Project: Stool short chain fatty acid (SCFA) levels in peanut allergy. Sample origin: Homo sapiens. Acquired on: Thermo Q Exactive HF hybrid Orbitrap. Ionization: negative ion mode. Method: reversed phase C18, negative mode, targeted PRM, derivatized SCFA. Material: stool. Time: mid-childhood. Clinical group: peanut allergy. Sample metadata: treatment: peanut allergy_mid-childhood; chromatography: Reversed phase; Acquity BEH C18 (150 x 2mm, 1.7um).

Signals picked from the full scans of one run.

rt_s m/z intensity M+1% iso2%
494 203.9363 2.4e4 - -
494 289.1000 2.3e4 - -
494 361.0825 2.2e4 - -
494 319.9871 2.2e4 - -
494 361.9983 2.1e4 - -
494 352.1516 2.0e4 - -
494 471.0883 2.5e4 - -
494 259.0623 2.4e4 - -
494 246.9365 1.9e4 - -
494 154.8976 1.5e4 - -
494 196.9435 1.5e4 - -
494 154.9178 2.4e4 - -
494 356.9823 2.1e4 - -
495 431.1324 2.3e4 - -
495 176.9514 2.1e4 - -
495 228.1882 2.1e4 - -
495 231.3308 1.8e4 - -
495 165.0184 1.7e4 - -
495 326.9039 2.1e4 - -
495 436.8774 1.7e4 - -
495 220.9129 1.5e4 - -
495 207.9755 1.5e4 - -
495 297.9009 1.3e4 - -
495 322.9744 1.8e4 - -
495 324.8823 1.6e4 - -
495 321.9850 1.5e4 - -
495 181.9465 1.3e4 - -
495 388.8914 1.1e4 - -
495 235.8605 1.1e4 - -
495 346.9534 1.1e4 - -
495 168.9482 1.0e4 - -
495 179.9805 7.2e3 - -
495 494.1201 2.7e4 - -
495 252.9966 2.2e4 - -
495 247.9237 1.6e4 - -
495 343.9062 1.6e4 - -
495 226.9178 1.5e4 - -
495 327.9741 1.2e4 - -
495 248.8999 1.2e4 - -
495 496.1174 1.1e4 - -
495 351.9013 9.4e3 - -
495 171.0267 7.5e3 - -
496 176.8166 1.8e4 - -
496 181.9168 1.4e4 - -
496 168.0295 1.1e4 - -
496 320.9038 1.1e4 - -
496 462.8797 6.5e3 - -
496 319.9825 1.3e4 - -
496 460.1499 1.2e4 - -
496 199.0583 1.1e4 - -
496 333.8985 1.1e4 - -
496 325.1117 9.9e3 - -
496 215.0923 9.9e3 - -
496 254.9057 7.2e3 - -
496 299.0960 6.9e3 - -
496 250.1449 1.3e4 - -
496 294.9151 1.2e4 - -
496 320.8864 6.2e3 - -
496 468.8971 5.5e3 - -
497 299.1325 1.0e4 - -
497 267.9089 9.2e3 - -
497 345.1555 7.6e3 - -
497 242.8744 5.6e3 - -
497 273.9185 1.1e4 - -
497 156.9244 1.0e4 - -
497 169.0498 7.1e3 - -
497 174.9964 1.5e4 - -
497 165.0549 6.7e3 - -
497 207.0507 5.2e3 - -
497 180.9229 8.8e3 - -
497 384.8848 5.9e3 - -
498 241.8824 1.4e4 - -
498 162.0188 1.1e4 - -
498 279.9548 7.9e3 - -
498 288.9150 6.3e3 - -
498 339.1274 5.7e3 - -
498 444.8915 5.4e3 - -
498 259.9095 5.1e3 - -
498 265.8900 1.5e4 - -
498 190.9040 6.9e3 - -
498 328.8947 6.0e3 - -
498 445.1118 2.3e4 27 -
498 293.8850 1.4e4 - -
498 291.8839 1.1e4 - -
498 292.8706 6.6e3 - -
498 180.8124 5.8e3 - -
498 369.8612 5.5e3 - -
498 174.9257 5.0e3 - -
499 228.9026 1.7e4 - -
499 244.8881 6.2e3 - -
499 323.0573 2.1e4 - -
499 174.9143 1.3e4 - -
499 235.8618 9.3e3 - -
499 259.0138 6.3e3 - -
499 222.9060 5.4e3 - -
499 391.0451 5.4e3 - -
499 297.1167 1.5e4 - -
499 171.8311 7.0e3 - -
499 207.0507 5.5e3 - -
500 225.1669 1.5e4 - -
